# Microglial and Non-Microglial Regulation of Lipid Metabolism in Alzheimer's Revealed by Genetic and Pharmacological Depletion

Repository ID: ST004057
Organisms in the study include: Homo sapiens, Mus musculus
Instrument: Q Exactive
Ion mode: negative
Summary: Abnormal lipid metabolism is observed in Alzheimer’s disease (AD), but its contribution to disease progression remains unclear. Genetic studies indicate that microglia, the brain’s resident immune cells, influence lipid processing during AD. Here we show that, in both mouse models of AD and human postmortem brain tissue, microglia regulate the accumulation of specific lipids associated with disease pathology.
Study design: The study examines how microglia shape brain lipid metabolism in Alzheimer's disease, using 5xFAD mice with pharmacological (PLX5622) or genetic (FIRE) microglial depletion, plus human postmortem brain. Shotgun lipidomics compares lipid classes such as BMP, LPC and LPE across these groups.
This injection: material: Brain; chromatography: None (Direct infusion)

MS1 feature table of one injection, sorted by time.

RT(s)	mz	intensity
141	586.957	5.8e4
141	737.486	5.8e4
141	759.936	5.7e4
141	738.386	5.7e4
141	908.919	5.7e4
141	876.619	5.7e4
141	975.917	5.7e4
141	830.482	5.6e4
141	842.623	5.6e4
141	960.931	5.6e4
141	860.937	5.6e4
141	910.460	5.5e4
141	912.456	5.5e4
141	686.950	5.5e4
141	500.275	5.3e4
141	823.559	5.2e4
141	831.523	5.1e4
141	527.348	5.1e4
141	918.593	5.1e4
141	903.602	5.0e4
141	813.517	5.0e4
141	709.454	5.0e4
141	558.403	5.0e4
141	895.483	4.9e4
141	839.635	4.9e4
141	806.566	4.8e4
141	853.529	4.5e4
141	744.411	4.4e4
141	528.306	4.4e4
141	556.314	4.3e4
141	577.260	4.3e4
141	850.604	4.1e4
141	824.351	4.1e4
141	546.311	4.0e4
141	749.468	3.9e4
141	832.540	3.8e4
141	876.583	3.8e4
141	851.493	3.6e4
141	651.472	3.6e4
141	795.530	3.5e4
141	946.577	3.5e4
141	751.425	3.3e4
141	916.506	3.2e4
141	524.296	3.2e4
141	876.483	3.2e4
141	753.559	2.9e4
141	603.473	7.0e4
141	537.266	6.9e4
141	976.925	6.9e4
141	867.545	6.7e4
141	892.642	6.7e4
141	592.455	5.1e4
141	817.611	4.9e4
141	859.622	4.6e4
141	849.593	4.4e4
141	754.494	4.1e4
141	627.528	4.1e4
141	735.453	4.0e4
141	632.445	3.3e4
141	900.482	3.2e4
143	702.541	2.8e4
143	919.596	2.7e4
143	880.425	2.1e4
143	769.499	1.7e4
143	837.472	1.7e4
144	558.330	2.2e4
144	760.483	2.2e4
144	621.286	1.8e4
144	908.636	1.7e4
144	877.528	1.4e4
145	754.549	1.4e4
146	838.365	1.2e4
147	886.919	1.0e5
147	592.945	9.6e4
147	692.939	9.5e4
147	500.959	9.5e4
147	642.942	8.5e4
147	509.953	8.4e4
147	775.931	8.3e4
147	742.936	7.8e4
147	542.949	7.3e4
147	675.938	5.1e4
147	526.954	4.7e4
147	821.932	4.6e4
147	786.847	4.6e4
147	572.478	3.7e4
147	752.556	3.3e4
147	681.499	3.1e4
147	908.919	2.9e4
147	684.583	2.7e4
147	821.465	2.6e4
147	543.342	2.5e4
147	911.463	2.4e4
147	814.511	2.3e4
147	768.953	2.3e4
147	770.565	2.2e4
147	800.562	2.2e4
147	732.551	2.1e4
148	875.489	2.0e4
148	785.486	1.8e4
148	950.440	1.6e4
149	820.639	1.5e4
149	776.546	3.9e4
149	795.530	2.4e4
149	795.593	1.4e4
150	875.924	3.7e4
150	768.512	3.1e4
150	856.513	2.4e4
150	728.458	2.3e4
150	824.527	1.9e4
150	741.426	1.8e4
150	845.606	1.7e4
150	880.611	1.3e4
150	850.519	1.7e4
150	746.407	1.4e4
151	864.563	1.7e4
151	613.513	1.5e4
152	900.482	1.4e4
152	852.523	2.0e4
153	877.668	1.7e4
153	759.469	1.3e4
153	543.342	1.3e4
153	730.562	2.2e4
153	581.291	1.9e4
153	718.533	1.9e4
153	830.623	1.8e4
153	908.447	1.7e4
153	819.609	1.6e4
153	877.529	1.6e4
153	823.539	1.5e4
153	760.413	1.4e4
153	819.571	1.1e4
154	792.564	2.1e4
154	630.537	1.8e4
154	872.633	1.7e4
154	910.549	1.4e4
154	818.605	1.3e4
154	760.483	1.3e4
154	822.459	1.2e4
154	829.530	1.7e4
154	809.561	1.5e4
154	783.567	1.4e4
154	732.551	1.4e4
154	738.536	1.3e4
155	870.617	1.7e4
155	802.493	1.4e4
156	775.930	3.7e4
156	642.942	3.3e4
156	754.512	2.5e4
156	906.439	2.3e4
156	858.924	2.1e4
156	820.331	1.8e4
156	651.473	1.8e4
156	659.517	1.8e4
156	875.488	1.8e4
156	754.548	1.7e4
156	851.515	1.4e4
158	754.937	1.0e5
158	720.936	7.4e4
158	609.946	4.5e4
158	559.950	4.2e4
158	842.929	3.7e4
158	792.933	3.7e4
158	509.953	3.5e4
158	620.942	3.2e4
158	504.954	2.8e4
158	824.525	2.8e4
158	875.924	2.6e4
158	826.935	2.4e4
158	684.584	2.3e4
158	898.505	2.1e4
158	845.542	2.0e4
158	976.925	1.9e4
158	877.623	1.9e4
158	741.427	1.9e4
158	758.566	1.9e4
158	873.592	1.8e4
159	947.581	1.6e4
161	546.311	1.4e4
162	598.429	1.3e4
163	852.523	1.6e4
163	851.609	2.5e4
163	879.497	1.6e4
164	829.531	2.7e4
164	843.626	2.6e4
164	785.486	2.1e4
164	900.435	1.9e4
164	770.565	1.7e4
164	830.624	1.5e4
165	742.936	1.0e5
165	559.950	9.8e4
165	704.941	9.7e4
165	804.934	9.6e4
165	792.933	9.3e4
165	692.939	8.6e4
165	588.953	8.5e4
165	770.932	8.5e4
165	868.946	7.9e4
165	675.938	7.8e4
165	509.373	7.4e4
165	620.942	7.4e4
165	688.946	7.2e4
165	775.931	7.1e4
165	958.916	6.4e4
165	936.916	5.9e4
165	788.940	5.8e4
165	852.934	5.8e4
165	992.919	5.6e4
165	926.928	5.5e4
165	504.954	5.5e4
165	888.932	5.4e4
165	952.929	5.3e4
165	632.507	5.0e4
165	786.847	4.9e4
165	842.586	4.9e4
165	500.275	4.7e4
165	794.598	4.7e4
165	586.957	4.6e4
165	582.434	4.5e4
165	652.948	4.5e4
165	918.925	4.3e4
165	781.556	4.1e4
165	709.454	4.0e4
165	830.481	4.0e4
165	960.930	4.0e4
165	746.556	3.7e4
165	821.465	3.4e4
165	528.447	3.3e4
165	730.562	3.1e4
165	627.528	3.1e4
165	904.593	3.1e4
165	900.481	2.9e4
165	858.654	2.9e4
165	826.347	2.8e4
165	681.499	2.8e4
165	834.568	2.7e4
165	850.518	2.6e4
165	741.499	2.6e4
165	834.575	2.6e4
165	903.520	2.5e4
165	874.649	2.5e4
165	825.928	7.5e4
165	942.922	5.5e4
165	793.531	5.4e4
165	820.621	4.7e4
165	822.558	4.4e4
165	588.500	4.0e4
165	592.455	3.7e4
165	630.537	3.1e4
165	558.403	3.1e4
165	919.596	3.0e4
165	856.496	2.9e4
165	760.482	2.8e4
165	877.668	2.5e4
165	947.580	2.4e4
165	772.580	2.4e4
165	776.477	2.1e4
165	845.543	1.2e4
166	838.536	2.5e4
166	726.453	2.5e4
166	944.506	2.3e4
166	802.493	2.0e4
167	879.521	2.1e4
167	833.520	1.6e4
167	921.925	8.2e4
167	955.926	5.7e4
167	953.835	3.2e4
167	911.463	2.5e4
167	556.314	2.4e4
167	848.563	2.2e4
167	792.564	2.2e4
167	875.488	2.1e4
167	621.286	2.0e4
167	824.350	1.9e4
168	793.554	3.2e4
168	873.593	1.4e4
169	898.506	1.4e4
170	754.511	1.4e4
170	904.594	1.8e4
171	845.606	2.0e4
171	613.512	1.8e4
171	786.497	1.1e4
171	822.558	3.7e4
171	877.528	1.7e4
172	830.624	2.4e4
172	818.579	1.9e4
172	741.500	1.5e4
172	659.516	1.5e4
172	709.939	3.0e4
172	880.607	2.6e4
172	800.562	1.8e4
172	524.296	1.6e4
173	758.566	1.7e4
173	714.503	1.3e4
175	866.542	1.0e5
175	756.587	1.0e5
175	682.587	1.0e5
175	920.609	9.8e4
175	842.929	9.6e4
175	850.488	8.9e4
175	894.481	8.8e4
175	820.462	8.2e4
175	725.934	8.1e4
175	866.651	7.8e4
175	825.928	7.7e4
175	795.567	7.7e4
175	892.926	7.5e4
175	780.564	6.6e4
175	912.456	6.5e4
175	815.551	5.9e4
175	786.847	5.9e4
175	737.532	5.7e4
175	806.566	5.6e4
175	918.592	5.6e4
175	878.517	5.4e4
175	844.540	4.9e4
175	680.507	4.8e4
175	765.536	4.4e4
175	819.546	4.4e4
175	833.502	4.3e4
175	809.587	4.2e4
175	946.577	4.1e4
175	768.456	3.8e4
175	689.482	3.7e4
175	846.478	3.4e4
175	873.592	3.3e4
175	878.428	3.3e4
175	847.502	3.3e4
175	621.286	3.2e4
175	792.565	3.2e4
175	906.439	3.1e4
175	806.500	3.0e4
175	556.314	2.9e4
175	681.500	2.9e4
175	627.528	2.9e4
176	609.946	8.9e4
176	868.946	8.1e4
176	775.931	7.4e4
176	875.924	5.5e4
176	746.556	5.4e4
176	844.602	5.4e4
176	850.567	4.7e4
176	718.535	3.7e4
176	834.575	3.6e4
176	855.520	3.4e4
176	684.584	3.0e4
176	851.516	2.5e4
176	631.485	2.4e4
178	953.835	3.8e4
180	921.612	4.5e4
180	888.932	9.6e4
180	992.919	9.5e4
180	884.532	8.9e4
180	942.921	8.5e4
180	902.598	8.3e4
180	819.488	8.0e4
180	848.651	7.9e4
180	886.603	7.8e4
180	717.523	7.7e4
180	781.531	7.7e4
180	866.652	7.6e4
180	821.932	7.0e4
180	804.468	6.9e4
180	739.507	6.7e4
180	988.924	6.6e4
180	625.940	6.5e4
180	876.619	6.4e4
180	813.537	6.3e4
180	820.849	6.0e4
180	876.932	6.0e4
180	842.622	5.6e4
180	633.500	5.3e4
180	826.431	5.3e4
180	735.453	5.3e4
180	815.552	5.2e4
180	630.492	4.7e4
180	794.597	4.6e4
180	592.455	4.6e4
180	884.444	4.6e4
180	782.564	4.5e4
180	781.473	4.2e4
180	808.557	4.0e4
180	856.496	3.0e4
180	875.489	2.8e4
181	774.480	1.0e5
181	830.543	1.0e5
181	800.496	9.5e4
181	682.474	9.2e4
181	695.473	8.8e4
181	926.929	8.7e4
181	833.607	8.7e4
181	712.436	8.5e4
181	737.505	8.4e4
181	925.921	8.1e4
181	816.608	8.1e4
181	759.936	7.9e4
181	818.542	7.9e4
181	855.933	7.9e4
181	740.497	7.8e4
181	812.513	7.3e4
